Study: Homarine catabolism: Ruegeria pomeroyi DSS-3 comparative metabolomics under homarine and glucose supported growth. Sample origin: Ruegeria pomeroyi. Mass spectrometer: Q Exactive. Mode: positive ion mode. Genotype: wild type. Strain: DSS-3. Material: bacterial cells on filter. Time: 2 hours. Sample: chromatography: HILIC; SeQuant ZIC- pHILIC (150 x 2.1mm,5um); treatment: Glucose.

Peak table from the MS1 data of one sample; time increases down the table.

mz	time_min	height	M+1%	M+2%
60.0674	5.45	1.7e4	-	-
110.0716	5.47	1.5e5	-	-
102.0666	5.47	1.2e5	-	-
124.0871	5.47	1.2e5	-	-
85.0767	5.47	1.2e5	-	-
117.0662	5.47	1.0e5	-	-
137.0823	5.47	9.8e4	-	-
154.0975	5.47	9.7e4	-	-
84.0563	5.47	9.3e4	-	-
89.0715	5.47	7.6e4	-	-
145.0972	5.47	7.5e4	-	-
115.0869	5.47	7.3e4	-	-
128.0820	5.47	7.2e4	-	-
136.0871	5.47	7.2e4	-	-
156.0769	5.47	5.5e4	-	-
152.0818	5.47	5.0e4	-	-
164.0931	5.47	4.9e4	-	-
127.0737	5.47	4.5e4	-	-
149.0823	5.47	4.4e4	-	-
167.0931	5.47	4.4e4	-	-
99.0671	5.47	4.2e4	-	-
158.0925	5.47	4.1e4	-	-
108.0560	5.47	2.7e4	-	-
183.0876	5.47	2.6e4	-	-
182.1025	5.47	2.5e4	-	-
167.1543	5.47	1.8e4	-	-
103.0506	5.47	1.8e4	-	-
114.0553	5.47	1.7e4	-	-
148.0870	5.47	1.7e4	-	-
127.0504	5.47	1.6e4	-	-
275.1172	5.48	2.7e4	-	-
367.3320	5.48	1.6e4	-	-
143.0834	5.50	1.2e5	-	-
167.1067	5.50	1.6e4	-	-
127.0728	5.51	5.7e4	-	-
148.0967	5.51	1.6e4	-	-
400.2441	5.53	2.5e4	-	-
282.1910	5.53	2.0e4	-	-
79.0423	5.53	1.7e4	-	-
273.2537	5.53	1.7e4	-	-
139.0978	5.56	1.2e5	-	-
244.1908	5.56	2.0e4	-	-
140.9592	5.58	4.3e4	-	-
172.0969	5.58	2.7e4	-	-
182.0480	5.58	2.1e4	-	-
538.1633	5.58	1.9e4	-	-
213.0934	5.58	1.8e4	-	-
332.1622	5.58	1.7e4	-	-
400.8874	5.59	4.9e4	-	-
164.1363	5.59	2.3e4	-	-
469.9381	5.59	2.2e4	-	-
188.1283	5.59	1.9e4	-	-
380.3370	5.59	1.8e4	-	-
153.0771	5.59	1.7e4	-	-
167.0897	5.61	7.5e4	-	-
98.0904	5.61	5.9e4	-	-
352.0472	5.61	1.8e4	-	-
356.8804	5.61	1.8e4	-	-
160.0969	5.61	1.8e4	-	-
314.0917	5.61	1.7e4	-	-
145.9856	5.62	3.4e4	-	-
101.0602	5.62	2.4e4	-	-
195.1129	5.62	2.0e4	-	-
423.1824	5.62	1.8e4	-	-
174.1853	5.62	1.7e4	-	-
148.0969	5.64	3.9e4	-	-
192.1748	5.64	2.7e4	-	-
199.1694	5.64	2.3e4	-	-
128.1311	5.65	1.3e5	-	-
193.1587	5.65	3.5e4	-	-
680.4795	5.65	3.4e4	-	-
371.3267	5.65	2.4e4	-	-
262.1243	5.65	2.3e4	-	-
247.1652	5.65	2.1e4	-	-
405.1994	5.65	2.0e4	-	-
339.2642	5.67	1.1e5	22	-
103.0547	5.67	4.3e4	-	-
133.0635	5.67	2.9e4	-	-
136.0756	5.67	2.9e4	-	-
245.0955	5.67	2.0e4	-	-
149.0598	5.68	2.9e4	-	-
129.0659	5.70	1.5e5	-	-
111.0557	5.70	1.5e5	-	-
125.0711	5.70	1.5e5	-	-
91.0507	5.70	1.5e5	-	-
88.0511	5.70	1.1e5	-	-
130.0614	5.70	1.1e5	-	-
195.1233	5.70	1.1e5	-	-
176.1395	5.70	1.0e5	-	-
100.0398	5.70	9.6e4	-	-
69.0455	5.70	9.5e4	-	-
127.0615	5.70	8.4e4	-	-
109.0764	5.70	8.0e4	-	-
113.0462	5.70	7.3e4	-	-
115.0505	5.70	6.9e4	-	-
139.0615	5.70	6.2e4	-	-
76.0764	5.70	5.0e4	-	-
118.1229	5.71	5.5e4	-	-
193.0949	5.71	4.6e4	-	-
277.0949	5.71	3.9e4	-	-
171.1380	5.71	3.3e4	-	-
61.0485	5.71	2.8e4	-	-
334.3105	5.71	2.4e4	-	-
493.3271	5.71	2.4e4	-	-
127.0729	5.73	6.3e4	-	-
226.1590	5.73	5.2e4	-	-
140.1434	5.73	4.6e4	-	-
420.3319	5.74	3.7e4	-	-
112.1124	5.74	2.8e4	-	-
98.0906	5.76	1.6e5	-	-
148.1122	5.76	4.2e4	-	-
67.0424	5.76	3.4e4	-	-
339.3452	5.78	1.2e5	-	-
329.2799	5.78	6.4e4	-	-
157.1701	5.78	5.1e4	-	-
175.1399	5.78	4.0e4	-	-
162.1107	5.78	2.8e4	-	-
128.1311	5.79	1.6e5	-	-
492.3238	5.79	9.1e4	-	-
173.1303	5.79	3.9e4	-	-
104.0373	5.79	3.5e4	-	-
277.1992	5.81	1.7e5	-	-
163.0753	5.81	3.8e4	-	-
66.0346	5.82	5.1e4	-	-
137.1156	5.84	7.8e4	-	-
313.1758	5.84	3.9e4	-	-
79.0418	5.84	2.9e4	-	-
119.0606	5.86	1.1e5	-	-
166.0724	5.86	5.7e4	-	-
536.1654	5.87	7.8e4	-	-
80.0501	5.87	7.7e4	-	-
105.0450	5.87	6.9e4	-	-
84.0572	5.87	4.5e4	-	-
107.0608	5.89	5.6e4	-	-
400.8876	5.92	5.8e4	-	-
104.1074	5.92	3.5e4	-	-
140.0622	5.96	5.7e4	-	-
132.1021	5.98	7.5e4	-	-
105.0446	5.98	6.4e4	-	-
383.3995	5.98	4.7e4	-	-
179.1625	5.98	4.7e4	-	-
140.6393	5.99	1.3e5	-	-
141.5102	5.99	1.2e5	-	-
175.1231	5.99	1.0e5	-	-
298.1145	5.99	9.7e4	-	-
90.0555	5.99	5.6e4	-	-
400.2440	5.99	4.8e4	-	-
95.0245	6.03	1.9e5	-	-
99.0558	6.03	1.8e5	-	-
102.0667	6.03	1.4e5	-	-
138.0915	6.03	1.2e5	-	-
139.0520	6.03	9.7e4	-	-
141.1051	6.04	1.0e5	-	-
141.1620	6.04	6.5e4	-	-
120.0670	6.04	6.4e4	-	-
139.0181	6.04	5.9e4	-	-
152.0569	6.06	9.8e4	-	-
274.2739	6.06	7.0e4	-	-
343.2955	6.06	6.7e4	-	-
96.0767	6.06	6.0e4	-	-
315.3005	6.06	5.3e4	-	-
82.0532	6.06	5.1e4	-	-
100.0762	6.07	1.7e5	-	-
163.0558	6.07	1.2e5	-	-
201.1366	6.07	1.2e5	-	-
290.2689	6.07	9.4e4	-	-
197.1116	6.07	7.3e4	-	-
190.0499	6.07	6.9e4	-	-
91.0296	6.09	1.4e5	-	-
78.0346	6.09	1.0e5	-	-
220.1333	6.09	9.5e4	-	-
195.0273	6.09	9.0e4	-	-
161.0960	6.09	7.2e4	-	-
62.9825	6.09	6.9e4	-	-
226.1801	6.09	5.9e4	-	-
96.0449	6.12	1.5e5	-	-
110.0716	6.12	8.6e4	-	-
69.0455	6.12	4.4e4	-	-
256.2635	6.12	4.3e4	-	-
140.0592	6.13	1.1e5	-	-
212.1435	6.13	5.8e4	-	-
226.8091	6.13	4.1e4	-	-
106.0530	6.15	6.5e4	-	-
226.8027	6.15	4.5e4	-	-
391.2842	6.16	1.1e5	-	-
180.1594	6.16	6.1e4	-	-
198.1853	6.16	4.6e4	-	-
90.0555	6.16	4.4e4	-	-
316.1883	6.18	9.7e4	-	-
93.0408	6.18	8.5e4	-	-
91.0548	6.18	5.1e4	-	-
157.1701	6.20	6.3e4	-	-
256.1655	6.20	5.4e4	-	-
208.1697	6.20	4.0e4	-	-
60.0582	6.21	1.0e5	-	-
79.0422	6.21	3.4e4	-	-
116.1073	6.21	3.2e4	-	-
66.0346	6.21	3.1e4	-	-
261.1210	6.23	1.7e5	-	-
320.0967	6.23	4.5e4	-	-
